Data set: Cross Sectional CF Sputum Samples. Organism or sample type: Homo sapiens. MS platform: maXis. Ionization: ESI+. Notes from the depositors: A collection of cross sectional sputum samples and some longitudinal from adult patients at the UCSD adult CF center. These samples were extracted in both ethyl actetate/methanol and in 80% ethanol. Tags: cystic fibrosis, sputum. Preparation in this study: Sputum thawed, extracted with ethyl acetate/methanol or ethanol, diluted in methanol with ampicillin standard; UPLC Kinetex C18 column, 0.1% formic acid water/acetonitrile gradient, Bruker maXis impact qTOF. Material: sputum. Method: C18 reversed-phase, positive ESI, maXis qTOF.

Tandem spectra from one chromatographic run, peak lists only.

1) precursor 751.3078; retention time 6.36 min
437.1942/1.00 337.1025/0.63 338.1054/0.12 338.3096/0.11 438.1970/0.11 339.2375/0.08 337.1515/0.08 641.3830/0.07 423.9648/0.07 635.1153/0.07
214.1189/0.07 249.1631/0.07 185.0676/0.06 571.5426/0.06

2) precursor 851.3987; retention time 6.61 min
437.1917/1.00 438.1961/0.21 518.3200/0.18 184.0725/0.14 459.2466/0.11 439.1973/0.10 396.2473/0.09 520.3300/0.07 546.3762/0.07 284.1949/0.07
118.0936/0.07 313.2817/0.07 379.2168/0.07 519.3149/0.07

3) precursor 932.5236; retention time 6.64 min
518.3200/1.00 476.2756/0.49 519.3232/0.34 460.2500/0.24 459.2379/0.23 498.2678/0.20 476.3214/0.18 156.9881/0.17 340.2882/0.16 447.3315/0.15
477.2920/0.13 339.3073/0.12 454.2746/0.12 343.2147/0.12

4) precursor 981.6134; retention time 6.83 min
544.3365/1.00 502.2880/0.78 545.3317/0.55 546.2778/0.50 504.3389/0.27 522.3488/0.24 438.2999/0.24 498.3492/0.19 497.3379/0.19 460.2780/0.17
299.1659/0.16 229.1569/0.16 482.3626/0.16 496.3586/0.16

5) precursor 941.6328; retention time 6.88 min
504.3447/1.00 505.3448/0.44 502.2965/0.39 545.3385/0.20 482.2763/0.20 445.2775/0.18 104.1070/0.17 544.3339/0.16 482.3634/0.15 747.0620/0.14
442.2535/0.13 503.3347/0.11 330.6548/0.11 265.1059/0.10

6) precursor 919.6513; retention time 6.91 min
482.3598/1.00 480.3430/0.70 483.3609/0.66 544.3419/0.65 481.3431/0.47 339.2922/0.35 545.3440/0.19 438.2968/0.17 522.3486/0.16 439.3037/0.15
485.2585/0.15 181.0252/0.15 462.2904/0.14 438.1165/0.13

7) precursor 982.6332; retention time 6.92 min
544.3356/1.00 504.3426/0.35 545.3427/0.33 522.3567/0.22 104.1063/0.21 502.3299/0.20 503.3275/0.19 485.2599/0.15 546.2650/0.14 480.3076/0.13
505.3547/0.13 467.3495/0.11 480.3418/0.11 413.3814/0.10

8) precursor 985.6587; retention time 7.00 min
522.3541/1.00 523.3569/0.66 104.1054/0.33 464.3113/0.19 508.3859/0.16 524.3740/0.15 522.4273/0.14 524.2435/0.13 184.0810/0.12 229.1660/0.12
502.3243/0.12 405.3610/0.11 503.3336/0.10 507.9333/0.10

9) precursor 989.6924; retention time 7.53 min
524.3710/1.00 525.3770/0.32 526.3794/0.17 550.3859/0.15 466.3317/0.11 523.4584/0.11 467.3313/0.10 444.7999/0.10 184.0955/0.10 547.3577/0.10
488.3073/0.09 104.1038/0.09 525.3021/0.09 184.0707/0.09

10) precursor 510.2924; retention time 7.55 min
449.2374/1.00 167.9782/0.66 510.2893/0.57 450.2471/0.43 104.1085/0.42 184.0739/0.32 125.0004/0.24 365.1278/0.23 124.9366/0.21 98.9855/0.20
451.2453/0.17 367.3204/0.16 86.0619/0.13 426.1989/0.13

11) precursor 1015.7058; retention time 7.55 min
550.3856/1.00 551.3904/0.36 552.3996/0.17 546.3507/0.16 466.3350/0.14 510.2878/0.14 184.0704/0.12 526.2753/0.11 997.5836/0.10 510.3874/0.09
572.3555/0.09 227.1723/0.09 550.1282/0.09 104.1047/0.09

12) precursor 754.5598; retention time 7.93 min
184.0731/1.00 146.9812/0.36 573.4824/0.26 337.2700/0.22 339.2857/0.20 571.4624/0.20 361.2748/0.19 613.5569/0.19 363.2895/0.16 185.0693/0.13
362.2744/0.12 527.3359/0.11 696.4668/0.11 401.2716/0.11

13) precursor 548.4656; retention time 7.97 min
548.4654/1.00 270.2805/0.77 219.1745/0.66 221.1867/0.35 401.2634/0.18 271.2828/0.17 220.1761/0.15 288.2873/0.12 536.3901/0.12 104.1037/0.12
135.0824/0.12 205.1138/0.12 259.1642/0.12 163.7978/0.11

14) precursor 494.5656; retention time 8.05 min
494.5660/1.00 251.0526/0.14 226.2533/0.12 151.0133/0.11 127.0765/0.11 363.1626/0.11 125.0832/0.10 347.1776/0.10 350.9920/0.10 90.9747/0.10
270.3136/0.10 148.1202/0.09 184.0723/0.09 242.2859/0.09

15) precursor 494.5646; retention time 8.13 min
494.5645/1.00 182.1180/0.18 234.0761/0.18 184.9755/0.16 409.1358/0.16 157.1049/0.15 320.3689/0.15 397.2489/0.14 273.1840/0.14 217.0815/0.13
259.9749/0.13 341.3055/0.13 371.1767/0.13 417.0874/0.13

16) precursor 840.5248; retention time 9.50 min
184.0734/1.00 782.5671/0.37 783.5715/0.25 723.4982/0.16 840.5156/0.13 578.5219/0.12 185.0793/0.11 786.6051/0.11 784.5337/0.10 725.4981/0.09
780.5628/0.09 599.4988/0.08 756.5416/0.08 123.0837/0.08

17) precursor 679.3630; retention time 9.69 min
509.1848/1.00 621.3082/0.97 643.2877/0.94 335.1753/0.78 279.1152/0.70 223.0489/0.45 622.3118/0.37 271.2016/0.33 453.1241/0.28 184.0708/0.25
565.2520/0.23 336.1784/0.23 187.1095/0.19 243.1684/0.19

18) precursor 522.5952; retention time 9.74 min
522.5903/1.00 268.3000/0.16 209.1500/0.15 133.0336/0.15 442.0229/0.14 388.3794/0.14 267.2395/0.13 182.9018/0.13 115.0754/0.13 270.3161/0.12
284.2880/0.11 325.1432/0.11 381.3325/0.11 307.1467/0.11

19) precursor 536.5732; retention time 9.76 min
282.2753/1.00 299.3141/0.38 213.8021/0.34 419.3401/0.34 176.0635/0.33 283.2828/0.33 411.2501/0.33 151.1160/0.30 425.0750/0.29 87.9775/0.28
107.0018/0.28 393.2932/0.28 176.9932/0.27 107.9663/0.27

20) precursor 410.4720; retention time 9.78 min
410.4723/1.00 109.1033/0.17 214.2528/0.16 142.9049/0.15 348.3566/0.13 392.2570/0.13 231.0237/0.13 173.0144/0.12 184.0765/0.12 203.1116/0.11
213.1573/0.11 151.1502/0.11 249.1507/0.11 301.1378/0.11

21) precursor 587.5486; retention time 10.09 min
587.5468/1.00 177.0890/0.17 117.0959/0.15 190.0229/0.15 319.2150/0.13 162.0020/0.13 184.0825/0.13 584.5544/0.12 175.1474/0.12 147.0774/0.12
124.0852/0.11 244.7623/0.11 227.9557/0.11 270.9740/0.11

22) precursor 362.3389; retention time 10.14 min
193.1040/1.00 149.0606/0.97 226.9544/0.96 323.7694/0.92 105.0471/0.90 239.1433/0.90 168.0460/0.89 105.0328/0.83 304.1452/0.79 325.3165/0.76
344.1546/0.76 109.0992/0.75 146.0855/0.75 313.1766/0.73

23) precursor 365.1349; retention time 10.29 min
300.9298/1.00 225.8264/0.97 132.0798/0.90 124.0894/0.89 119.0549/0.85 121.0829/0.85 295.0856/0.78 307.1726/0.78 259.1494/0.77 322.1764/0.74
226.9480/0.73 174.0858/0.69 342.1443/0.62 120.0004/0.55

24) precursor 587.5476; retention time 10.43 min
587.5461/1.00 283.2531/0.16 158.9621/0.15 343.1708/0.15 165.1109/0.14 200.9079/0.14 282.8297/0.14 97.0984/0.13 242.8559/0.13 92.8923/0.13
184.9110/0.13 529.4246/0.13 53.9622/0.12 175.9688/0.12

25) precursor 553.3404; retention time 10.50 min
497.2788/1.00 550.6306/0.27 551.6165/0.26 551.6449/0.26 441.2168/0.24 498.2804/0.20 298.3551/0.16 178.9024/0.15 337.1171/0.14 107.9662/0.13
190.0715/0.13 442.2456/0.13 226.2592/0.13 184.8891/0.13

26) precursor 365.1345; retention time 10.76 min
278.1013/1.00 123.1187/0.90 192.1074/0.90 80.9486/0.88 200.1359/0.84 171.1131/0.82 296.1268/0.79 82.9443/0.72 330.1450/0.71 194.2349/0.65
318.1485/0.62 307.1609/0.60 162.0466/0.57 305.1504/0.56

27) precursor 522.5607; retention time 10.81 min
522.5626/1.00 270.2747/0.20 270.3130/0.14 226.9476/0.13 184.8904/0.12 381.3312/0.11 465.4389/0.11 284.2938/0.11 358.3109/0.11 267.0908/0.11
158.9819/0.10 271.2885/0.10 158.9594/0.10 285.2953/0.10

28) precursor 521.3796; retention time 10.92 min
521.3832/1.00 155.1428/0.44 176.0634/0.42 216.9235/0.40 327.2480/0.36 270.2856/0.35 356.2872/0.28 80.9470/0.27 163.0024/0.25 204.0588/0.24
171.1524/0.23 218.9219/0.22 306.9803/0.22 355.2814/0.22

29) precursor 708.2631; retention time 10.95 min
667.2348/1.00 669.2352/0.62 668.2342/0.38 687.2441/0.34 670.2392/0.25 685.2473/0.23 611.1586/0.13 671.2130/0.11 463.2503/0.11 651.2114/0.11
663.4503/0.11 597.1452/0.10 176.1164/0.10 258.8132/0.09

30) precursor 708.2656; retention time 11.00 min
667.2358/1.00 669.2286/0.72 708.2650/0.46 668.2507/0.37 670.2477/0.22 607.4094/0.15 686.2411/0.12 664.4575/0.12 662.0241/0.11 175.0368/0.11
663.4508/0.11 565.5532/0.10 227.0381/0.10 687.2426/0.10
